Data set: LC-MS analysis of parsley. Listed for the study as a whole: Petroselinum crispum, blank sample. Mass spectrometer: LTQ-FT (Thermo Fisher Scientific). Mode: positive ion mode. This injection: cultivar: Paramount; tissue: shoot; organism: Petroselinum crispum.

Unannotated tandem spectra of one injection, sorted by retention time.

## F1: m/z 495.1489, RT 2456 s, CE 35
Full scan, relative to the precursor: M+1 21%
strong (>30%): 247.1453 476.4358 477.2143
medium (5-30%): 229.0900 287.1042 319.0893 361.3772 362.4145 363.3149 451.3774

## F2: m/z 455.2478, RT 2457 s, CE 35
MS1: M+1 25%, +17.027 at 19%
strong (>30%): 323.1930 389.0568 411.2170 436.3916 437.1809
medium (5-30%): 160.9784 247.1399 275.2515 293.2896 446.3887

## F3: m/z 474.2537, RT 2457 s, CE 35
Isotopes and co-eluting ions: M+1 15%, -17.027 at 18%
strong (>30%): 163.0069
weak (<5%): 456.3113

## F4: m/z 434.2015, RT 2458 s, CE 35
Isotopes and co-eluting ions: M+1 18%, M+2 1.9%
strong (>30%): 254.9236 258.7687 285.0136 294.9383
medium (5-30%): 132.9773 189.0784 201.0458 219.0891 276.9122 416.2498

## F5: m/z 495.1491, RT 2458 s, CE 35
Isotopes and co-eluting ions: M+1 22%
strong (>30%): 247.0615 476.4000 477.2018
medium (5-30%): 228.9494 319.0350 362.9607 433.1532 451.3636 459.1981 485.7310

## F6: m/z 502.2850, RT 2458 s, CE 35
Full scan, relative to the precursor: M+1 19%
strong (>30%): 162.9881
medium (5-30%): 484.1042

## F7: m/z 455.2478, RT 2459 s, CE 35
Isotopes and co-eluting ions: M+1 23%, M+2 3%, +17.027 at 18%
strong (>30%): 160.8704 323.0116 389.3743 409.1680 411.2469 436.3466 437.2066
medium (5-30%): 143.0034 247.0140 293.0785

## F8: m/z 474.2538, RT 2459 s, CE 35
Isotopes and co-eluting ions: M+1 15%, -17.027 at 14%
strong (>30%): 163.0224
medium (5-30%): 294.6817

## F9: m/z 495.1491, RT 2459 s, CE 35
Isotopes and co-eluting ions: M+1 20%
strong (>30%): 247.1646 476.5630 477.2337
medium (5-30%): 229.1083 318.9883 363.2113 373.0533 451.2786 458.6596 459.3291

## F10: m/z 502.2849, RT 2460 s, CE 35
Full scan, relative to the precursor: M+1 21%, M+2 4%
strong (>30%): 162.9957
medium (5-30%): 484.3319
weak (<5%): 370.3084

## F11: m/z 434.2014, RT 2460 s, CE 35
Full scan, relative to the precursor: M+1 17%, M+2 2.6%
strong (>30%): 255.0294 258.8761 284.9930 294.9085
medium (5-30%): 133.0085 189.0883 201.0580 219.0795 302.0918 416.2809

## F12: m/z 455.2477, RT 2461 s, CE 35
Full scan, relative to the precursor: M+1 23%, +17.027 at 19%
strong (>30%): 322.8706 411.3347 436.2786 437.2512
medium (5-30%): 143.1427 160.9602 293.1571 331.3260 389.3760 409.1885

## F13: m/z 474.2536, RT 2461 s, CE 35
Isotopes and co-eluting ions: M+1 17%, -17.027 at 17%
strong (>30%): 163.0333
medium (5-30%): 294.8022 324.3308 324.9399 456.4525

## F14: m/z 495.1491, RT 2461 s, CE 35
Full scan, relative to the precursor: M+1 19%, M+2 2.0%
strong (>30%): 247.1752 476.5750 477.2825
medium (5-30%): 229.1519 319.1641 363.2189 379.1741 433.2154 449.8555 459.0617

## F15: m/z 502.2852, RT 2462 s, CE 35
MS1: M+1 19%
strong (>30%): 163.1280
medium (5-30%): 484.2486
weak (<5%): 295.1010

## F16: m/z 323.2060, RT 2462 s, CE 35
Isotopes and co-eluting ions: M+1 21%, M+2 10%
strong (>30%): 123.9981 217.1616 263.1684 291.2197 305.0558
medium (5-30%): 199.0752 277.1540 281.2157 305.8432 308.3132

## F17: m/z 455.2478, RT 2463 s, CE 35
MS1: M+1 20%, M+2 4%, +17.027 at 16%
strong (>30%): 323.1040 411.3026 436.4613 437.2420 446.3209
medium (5-30%): 142.9146 160.9988 287.1562 293.0605 330.9301

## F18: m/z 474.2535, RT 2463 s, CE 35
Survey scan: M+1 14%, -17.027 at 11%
strong (>30%): 163.0209
medium (5-30%): 294.9037

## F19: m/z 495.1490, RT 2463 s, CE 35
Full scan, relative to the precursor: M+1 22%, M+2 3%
strong (>30%): 247.1466 477.2224
medium (5-30%): 228.9559 319.1323 363.2122 435.0464 451.4645 459.0428 476.4040 478.2590

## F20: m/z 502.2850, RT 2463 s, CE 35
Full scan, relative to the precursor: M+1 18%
strong (>30%): 162.9799

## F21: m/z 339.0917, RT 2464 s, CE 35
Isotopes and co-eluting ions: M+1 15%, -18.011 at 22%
strong (>30%): 146.9641
weak (<5%): 321.2390

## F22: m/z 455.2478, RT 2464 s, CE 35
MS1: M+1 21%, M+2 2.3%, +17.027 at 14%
strong (>30%): 160.9198 323.2311 411.3885 436.1542 437.2344 446.1891
medium (5-30%): 287.1396 293.2768 322.3824 409.0974

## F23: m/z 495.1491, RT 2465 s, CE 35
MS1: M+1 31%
strong (>30%): 247.1442 476.4426 477.2213
medium (5-30%): 229.1775 319.1904 332.3654 363.2230 433.2549 449.3302 459.0544

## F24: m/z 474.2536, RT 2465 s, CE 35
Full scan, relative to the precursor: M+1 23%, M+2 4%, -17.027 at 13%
strong (>30%): 163.0266
medium (5-30%): 294.9689 456.3909

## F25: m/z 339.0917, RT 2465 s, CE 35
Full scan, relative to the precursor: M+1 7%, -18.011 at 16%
strong (>30%): 146.9573
medium (5-30%): 321.0292

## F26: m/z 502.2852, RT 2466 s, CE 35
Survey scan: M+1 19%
strong (>30%): 162.9617
medium (5-30%): 484.1989

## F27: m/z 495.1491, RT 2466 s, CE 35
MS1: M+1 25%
strong (>30%): 247.1700 476.3785 477.1907
medium (5-30%): 229.1579 319.0885 332.2177 363.2585 449.2531 451.3926 459.0313

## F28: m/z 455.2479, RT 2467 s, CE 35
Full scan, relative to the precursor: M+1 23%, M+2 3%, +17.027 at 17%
strong (>30%): 287.0900 322.8438 411.2606 436.4381 437.1671
medium (5-30%): 160.9908 290.1798 293.2165 390.8031 409.2050

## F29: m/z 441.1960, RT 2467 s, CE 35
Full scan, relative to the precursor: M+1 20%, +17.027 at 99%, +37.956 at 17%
strong (>30%): 192.9922
medium (5-30%): 423.2213 424.1731
weak (<5%): 276.0802 397.2915 422.3130

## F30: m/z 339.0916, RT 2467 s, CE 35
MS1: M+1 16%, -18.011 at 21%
strong (>30%): 146.9298
medium (5-30%): 321.0461

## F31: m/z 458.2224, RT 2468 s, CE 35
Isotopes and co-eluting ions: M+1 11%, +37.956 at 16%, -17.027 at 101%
strong (>30%): 320.8968 338.9209
medium (5-30%): 144.8582 162.8871 264.8581 303.0725 320.1500 325.1530 338.2302 440.2593

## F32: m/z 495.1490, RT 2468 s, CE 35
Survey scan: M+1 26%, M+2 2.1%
strong (>30%): 247.1560 476.4412 477.3145
medium (5-30%): 229.0780 319.1882 333.3193 363.0462 432.5320 451.1516 458.9490

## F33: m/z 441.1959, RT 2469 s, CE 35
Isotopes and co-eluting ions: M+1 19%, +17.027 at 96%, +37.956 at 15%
strong (>30%): 193.0480
medium (5-30%): 276.0437 423.2027 424.2604
weak (<5%): 279.1748 422.1317

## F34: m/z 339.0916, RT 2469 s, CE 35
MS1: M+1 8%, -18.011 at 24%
strong (>30%): 146.9755
medium (5-30%): 320.9857

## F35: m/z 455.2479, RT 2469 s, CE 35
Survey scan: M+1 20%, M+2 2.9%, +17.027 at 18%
strong (>30%): 322.9054 411.2192 436.2722 437.1583
medium (5-30%): 160.9611 282.1057 287.0688 409.2054 445.7340 446.5111

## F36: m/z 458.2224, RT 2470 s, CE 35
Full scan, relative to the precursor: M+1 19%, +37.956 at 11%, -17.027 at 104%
strong (>30%): 320.9638 338.9345
medium (5-30%): 144.9603 162.8566 302.9600 320.1140 325.1906 338.2941 440.5391
weak (<5%): 265.1266

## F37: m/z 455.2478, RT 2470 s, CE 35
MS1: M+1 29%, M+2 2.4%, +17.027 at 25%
strong (>30%): 411.2130 436.2701 437.2532
medium (5-30%): 161.1507 287.1838 305.0718 323.1733 331.0195 409.1373 445.9754

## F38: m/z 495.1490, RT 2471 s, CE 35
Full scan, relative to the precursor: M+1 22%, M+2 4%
strong (>30%): 247.1602 477.1863
medium (5-30%): 229.1684 319.0528 362.2191 363.1026 379.0874 451.3628 459.1142 476.3979

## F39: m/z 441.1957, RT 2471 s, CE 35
strong (>30%): 193.0093
medium (5-30%): 276.0631 309.0326 422.5180 423.2502 424.2887
weak (<5%): 279.1618 399.9178

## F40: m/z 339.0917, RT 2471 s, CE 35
strong (>30%): 146.9438
medium (5-30%): 321.0662

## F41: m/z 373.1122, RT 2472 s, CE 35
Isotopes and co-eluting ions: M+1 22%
strong (>30%): 354.2419 355.2517
medium (5-30%): 208.9491 280.2745 299.3214 309.1895 313.0381 314.2422 336.8788 358.3657

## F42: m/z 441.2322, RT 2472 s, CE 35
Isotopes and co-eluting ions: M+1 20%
strong (>30%): 192.9958
medium (5-30%): 146.8468 276.0045 278.9107 308.9832 423.0683 424.1221

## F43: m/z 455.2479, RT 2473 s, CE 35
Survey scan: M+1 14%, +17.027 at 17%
strong (>30%): 411.2885 436.3148 437.2018
medium (5-30%): 287.1844 293.1008 305.0867 322.8221 408.7412 410.3224 445.7125

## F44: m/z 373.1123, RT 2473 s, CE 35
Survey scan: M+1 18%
strong (>30%): 312.9351 354.2621 355.1779
medium (5-30%): 234.9659 285.2591 300.8953 328.3664 329.8064 341.1737 357.2916

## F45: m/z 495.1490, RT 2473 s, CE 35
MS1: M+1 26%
strong (>30%): 363.2411 477.2621
medium (5-30%): 247.2040 319.1106 362.1440 433.3270 449.2309 450.3872 459.3709 476.4346

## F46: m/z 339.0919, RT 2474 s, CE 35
strong (>30%): 146.9492
weak (<5%): 321.1494

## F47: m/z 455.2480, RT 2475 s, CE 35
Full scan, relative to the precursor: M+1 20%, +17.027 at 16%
strong (>30%): 411.2286 436.2733 437.2347
medium (5-30%): 160.8212 282.1417 287.0969 293.0611 304.9601 323.2899 446.1622

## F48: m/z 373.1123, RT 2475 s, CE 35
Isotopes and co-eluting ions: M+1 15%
strong (>30%): 209.9350 310.2225 355.2577
medium (5-30%): 192.2172 211.0842 221.0264 267.1194 327.1716 329.3311 364.0397

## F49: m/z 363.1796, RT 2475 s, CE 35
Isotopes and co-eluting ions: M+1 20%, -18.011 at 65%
strong (>30%): 345.1916
medium (5-30%): 182.8783 201.0928 303.1595 317.0695 319.1436 327.2220 331.1017 335.2471 346.1585

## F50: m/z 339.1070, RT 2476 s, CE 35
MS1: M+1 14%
strong (>30%): 146.9377
medium (5-30%): 321.2295

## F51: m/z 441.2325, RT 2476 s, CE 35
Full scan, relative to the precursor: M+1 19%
strong (>30%): 193.0098 309.0191 423.1778
medium (5-30%): 146.9976 276.0004 278.8805 308.3250 399.9862 422.2810 424.1529

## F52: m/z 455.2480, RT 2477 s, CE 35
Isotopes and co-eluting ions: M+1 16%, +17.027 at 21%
strong (>30%): 411.3247 436.2196 437.2143
medium (5-30%): 160.7982 287.1208 293.1676 322.9236 374.1928 419.3466 445.6584

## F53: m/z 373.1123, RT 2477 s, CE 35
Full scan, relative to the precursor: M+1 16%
strong (>30%): 313.2310 354.1687 355.1901
medium (5-30%): 210.0771 312.2560 329.1460 331.2122 337.0992 341.2293 342.3118

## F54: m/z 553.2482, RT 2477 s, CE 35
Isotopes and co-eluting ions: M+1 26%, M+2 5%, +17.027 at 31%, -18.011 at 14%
strong (>30%): 423.3096 509.2202 535.3168
medium (5-30%): 364.1048 390.4548 405.1569 494.4093 507.0837 508.0609 534.5330

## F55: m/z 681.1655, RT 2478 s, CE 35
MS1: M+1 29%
strong (>30%): 271.0832 433.2090 519.1406 595.1905
medium (5-30%): 637.1593 663.2958

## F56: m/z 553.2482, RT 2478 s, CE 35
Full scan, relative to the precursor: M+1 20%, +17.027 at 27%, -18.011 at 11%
strong (>30%): 423.1999 535.2827
medium (5-30%): 345.0898 391.3171 424.2289 489.0580 507.1362 509.3173 517.2299 534.2232

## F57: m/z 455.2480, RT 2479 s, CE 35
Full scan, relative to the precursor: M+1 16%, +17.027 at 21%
strong (>30%): 411.3267 436.4346 437.3334
medium (5-30%): 161.0488 287.0626 293.1053 305.0981 322.8707 409.0456 446.0143

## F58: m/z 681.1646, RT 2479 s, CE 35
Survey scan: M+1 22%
strong (>30%): 271.0753 433.1407 519.2023 595.1567
medium (5-30%): 637.2742 663.1931

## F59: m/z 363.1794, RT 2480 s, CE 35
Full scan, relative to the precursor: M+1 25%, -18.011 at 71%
strong (>30%): 345.0000
medium (5-30%): 201.0315 303.1548 319.3843 327.2003 335.2041 353.8568
weak (<5%): 290.9896 317.1173 321.1962

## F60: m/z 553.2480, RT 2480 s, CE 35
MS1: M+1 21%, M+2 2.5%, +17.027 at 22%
strong (>30%): 405.2300 423.2939 535.2827
medium (5-30%): 364.1931 406.2651 489.1582 507.1944 509.2971 534.2214 543.9749

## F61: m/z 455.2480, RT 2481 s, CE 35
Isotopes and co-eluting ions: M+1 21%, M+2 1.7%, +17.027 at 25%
strong (>30%): 411.2060 436.2562 437.2141
medium (5-30%): 160.8748 293.1599 303.1102 310.1279 322.7776 374.1641 446.0689

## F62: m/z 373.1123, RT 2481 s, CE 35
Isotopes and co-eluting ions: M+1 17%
strong (>30%): 210.1555 327.3584 354.1502 355.2879
medium (5-30%): 109.0612 310.3731 313.2032 331.2239 345.2529 363.9516

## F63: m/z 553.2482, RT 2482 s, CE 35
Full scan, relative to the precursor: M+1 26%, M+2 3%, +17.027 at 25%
strong (>30%): 423.1405 424.4083 534.3411 535.2414
medium (5-30%): 377.1439 464.5287 465.5634 489.0986 507.1622 509.3980

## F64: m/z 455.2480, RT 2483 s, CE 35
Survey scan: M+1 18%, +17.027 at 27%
strong (>30%): 411.2178 436.2463 437.2234
medium (5-30%): 207.1004 293.1086 322.7037 410.3545 418.2578 438.2999 445.6768

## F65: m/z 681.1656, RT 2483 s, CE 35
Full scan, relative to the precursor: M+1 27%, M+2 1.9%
strong (>30%): 271.0580 433.1220 519.2618 595.1589
medium (5-30%): 637.2238 663.3020
weak (<5%): 662.6177

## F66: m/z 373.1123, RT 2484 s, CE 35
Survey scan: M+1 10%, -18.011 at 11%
strong (>30%): 210.1696 354.2323 355.2059
medium (5-30%): 150.9986 234.0840 313.1203 314.2078 326.3051 327.2712 345.1969

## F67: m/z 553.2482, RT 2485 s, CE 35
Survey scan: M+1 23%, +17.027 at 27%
strong (>30%): 405.2281 406.2526 423.1682 535.3338
medium (5-30%): 213.1098 364.1479 387.3252 424.1711 463.1519 544.0289

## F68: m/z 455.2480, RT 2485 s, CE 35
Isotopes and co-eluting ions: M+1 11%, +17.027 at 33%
strong (>30%): 411.2663 436.2380 437.2118
medium (5-30%): 293.0786 303.0851 310.1520 322.8246 409.0204 410.2249 445.8788

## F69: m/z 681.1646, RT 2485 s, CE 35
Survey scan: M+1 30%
strong (>30%): 271.0586 433.1399 519.1646 595.1116
medium (5-30%): 637.3712 663.3122

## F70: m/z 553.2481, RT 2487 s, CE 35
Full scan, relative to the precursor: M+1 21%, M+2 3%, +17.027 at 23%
strong (>30%): 304.0145 405.2078 406.3605 423.3161 534.5859 535.3084
medium (5-30%): 213.0618 303.0827 363.9544 517.3325

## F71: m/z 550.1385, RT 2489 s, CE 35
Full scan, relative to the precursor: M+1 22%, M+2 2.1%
strong (>30%): 213.1263 302.0376 461.0729
medium (5-30%): 178.1184 180.9434 464.2343 504.1959 506.1519 514.2866 532.2250

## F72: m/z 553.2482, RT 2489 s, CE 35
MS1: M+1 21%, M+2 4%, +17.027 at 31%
strong (>30%): 423.2306 424.2809 535.2164
medium (5-30%): 213.0587 304.0945 405.2235 406.1694 516.5776 522.6996 543.3090

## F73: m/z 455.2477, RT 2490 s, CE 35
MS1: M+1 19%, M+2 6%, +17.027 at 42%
strong (>30%): 292.9906 411.1360 437.1925
medium (5-30%): 190.9171 304.8261 310.1514 409.3033 419.1474 436.2447 446.1974

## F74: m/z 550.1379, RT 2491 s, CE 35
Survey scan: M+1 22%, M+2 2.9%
strong (>30%): 213.0016 302.0820
medium (5-30%): 178.1053 181.0025 417.2011 461.1952 464.1713 504.2997 506.1368 532.2719

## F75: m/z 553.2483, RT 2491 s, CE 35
strong (>30%): 405.3146 423.2801 424.2683 535.2039
medium (5-30%): 364.1660 377.3595 387.3667 406.3538 509.3474 543.9515

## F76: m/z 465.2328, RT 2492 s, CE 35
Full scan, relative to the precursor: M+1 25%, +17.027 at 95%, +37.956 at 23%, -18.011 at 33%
strong (>30%): 303.1319 333.1603 447.2704
medium (5-30%): 280.1867 284.1371 285.1470 315.1528 406.4214 429.1801 446.1244

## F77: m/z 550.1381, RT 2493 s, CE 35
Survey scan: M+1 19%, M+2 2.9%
strong (>30%): 213.0246 302.0126
medium (5-30%): 178.0161 181.0200 215.0751 461.2622 464.1830 504.3077 506.1429 532.2398

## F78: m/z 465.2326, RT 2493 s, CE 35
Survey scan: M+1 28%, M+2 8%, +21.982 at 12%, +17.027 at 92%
strong (>30%): 303.0874 447.0793
medium (5-30%): 194.9415 280.1682 285.2026 314.9255 333.1990 406.4517 429.3359 455.9124

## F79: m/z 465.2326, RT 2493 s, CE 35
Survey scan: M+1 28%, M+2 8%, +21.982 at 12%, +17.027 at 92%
strong (>30%): 406.4098 431.4450 448.3222 449.2122
medium (5-30%): 173.2140 304.3452 305.2056 407.3420 430.2920 450.1485

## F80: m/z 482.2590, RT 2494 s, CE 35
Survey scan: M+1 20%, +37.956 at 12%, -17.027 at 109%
strong (>30%): 464.3288
medium (5-30%): 171.1557 315.1124 359.2708 391.7193 437.0868 438.4034 446.2702 465.0466 473.1260

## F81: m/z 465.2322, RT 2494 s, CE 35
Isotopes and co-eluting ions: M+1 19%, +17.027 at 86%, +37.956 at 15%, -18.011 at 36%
strong (>30%): 280.2211 285.2540 303.0861 446.3897 447.2279
medium (5-30%): 286.9895 333.1318 406.4693 429.2438 455.8598

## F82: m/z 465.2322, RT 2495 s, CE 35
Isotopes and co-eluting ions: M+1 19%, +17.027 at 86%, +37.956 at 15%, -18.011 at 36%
strong (>30%): 305.0918 406.3170 448.3434 449.1932
medium (5-30%): 173.0726 385.3354 430.3196 431.2332 450.3628 457.8211

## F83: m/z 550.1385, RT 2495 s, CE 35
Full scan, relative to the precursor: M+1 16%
strong (>30%): 213.0126 301.9993 461.1112
medium (5-30%): 178.1203 180.8967 387.1868 417.1838 464.3100 506.2003 532.1893

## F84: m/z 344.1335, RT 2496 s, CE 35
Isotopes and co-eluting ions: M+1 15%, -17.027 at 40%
strong (>30%): 326.6666
medium (5-30%): 164.9821

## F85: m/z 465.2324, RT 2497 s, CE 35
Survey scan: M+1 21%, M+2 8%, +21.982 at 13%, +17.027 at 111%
strong (>30%): 302.9801 447.2693
medium (5-30%): 280.2484 285.2648 331.8913 333.1874 383.1476 406.4902 429.3285 456.1111

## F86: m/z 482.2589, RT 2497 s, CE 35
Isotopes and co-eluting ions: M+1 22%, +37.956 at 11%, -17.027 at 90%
strong (>30%): 464.3562
medium (5-30%): 302.8525 320.1330 351.1172 419.0762 437.3241 438.2544 446.1989 463.7216 465.9058

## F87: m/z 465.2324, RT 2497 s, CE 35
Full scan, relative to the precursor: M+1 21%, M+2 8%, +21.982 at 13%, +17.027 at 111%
strong (>30%): 305.1675 406.3681 448.2530 449.2532
medium (5-30%): 173.1091 404.2226 407.3759 423.1312 430.4373 431.2877

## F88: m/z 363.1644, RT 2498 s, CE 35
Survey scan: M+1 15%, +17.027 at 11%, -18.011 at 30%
strong (>30%): 344.3958 345.2506
medium (5-30%): 126.9405 182.9712 200.9849 259.2930 271.0324 301.3264 327.1285 353.9663

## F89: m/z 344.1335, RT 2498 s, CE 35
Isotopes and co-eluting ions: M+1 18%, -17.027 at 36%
strong (>30%): 165.0225 326.8286
medium (5-30%): 325.9310

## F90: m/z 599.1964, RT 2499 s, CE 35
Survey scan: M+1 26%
strong (>30%): 563.2031 581.1403
medium (5-30%): 461.2103 475.2588 476.2133 479.1937 527.2820 545.2960
weak (<5%): 485.2612 515.0586

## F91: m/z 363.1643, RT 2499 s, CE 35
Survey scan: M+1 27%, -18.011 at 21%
strong (>30%): 345.1768
medium (5-30%): 165.1134 261.1808 272.2079 308.9251 319.1899 327.3401 335.1895 344.1645 348.2790

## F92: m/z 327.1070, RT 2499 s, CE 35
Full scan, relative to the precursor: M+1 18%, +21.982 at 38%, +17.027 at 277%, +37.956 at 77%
strong (>30%): 165.0214 269.1165 270.2696 309.1800
medium (5-30%): 137.0353 183.1006 233.0283 251.0280 295.1818 299.2785

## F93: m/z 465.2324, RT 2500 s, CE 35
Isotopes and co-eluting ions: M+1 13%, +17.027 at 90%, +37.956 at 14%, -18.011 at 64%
strong (>30%): 285.1126 303.2289 447.2059
medium (5-30%): 280.1022 287.1458 317.2167 333.0594 383.1184 429.3163 446.3435

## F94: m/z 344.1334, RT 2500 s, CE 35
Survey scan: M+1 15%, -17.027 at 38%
strong (>30%): 165.0612 326.8898
medium (5-30%): 326.2039

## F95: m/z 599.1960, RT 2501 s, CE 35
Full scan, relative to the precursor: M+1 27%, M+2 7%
strong (>30%): 563.2031 581.0714
medium (5-30%): 461.1649 475.2328 476.2809 479.0782 485.1901 527.2206 545.1389
weak (<5%): 515.1728

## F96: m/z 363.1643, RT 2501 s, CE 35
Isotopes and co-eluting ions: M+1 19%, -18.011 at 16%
strong (>30%): 334.8514 345.2733
medium (5-30%): 166.2038 168.1025 303.3716 307.1204 309.2253 318.9165 327.2650 346.2674

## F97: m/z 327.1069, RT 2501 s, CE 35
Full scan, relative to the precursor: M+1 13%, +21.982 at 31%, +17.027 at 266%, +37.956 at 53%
strong (>30%): 165.0047 270.2009 309.1376
medium (5-30%): 137.1001 182.9482 215.0132 233.1550 269.2268 295.2521 299.2091

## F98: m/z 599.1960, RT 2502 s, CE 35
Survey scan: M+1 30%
strong (>30%): 563.1695 581.1363
medium (5-30%): 461.1747 475.2954 479.0370 485.2294 515.1210 527.2794 545.2798

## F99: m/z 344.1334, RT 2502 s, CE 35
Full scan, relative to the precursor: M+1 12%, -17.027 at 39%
strong (>30%): 164.9532 326.8188
medium (5-30%): 325.3681 326.0195
weak (<5%): 162.8620

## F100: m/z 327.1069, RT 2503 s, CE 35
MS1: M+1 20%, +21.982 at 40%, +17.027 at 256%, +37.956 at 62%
strong (>30%): 165.0405 270.3232 309.0740
medium (5-30%): 136.9773 183.1093 214.9864 233.0961 251.0334 269.2844 281.1449
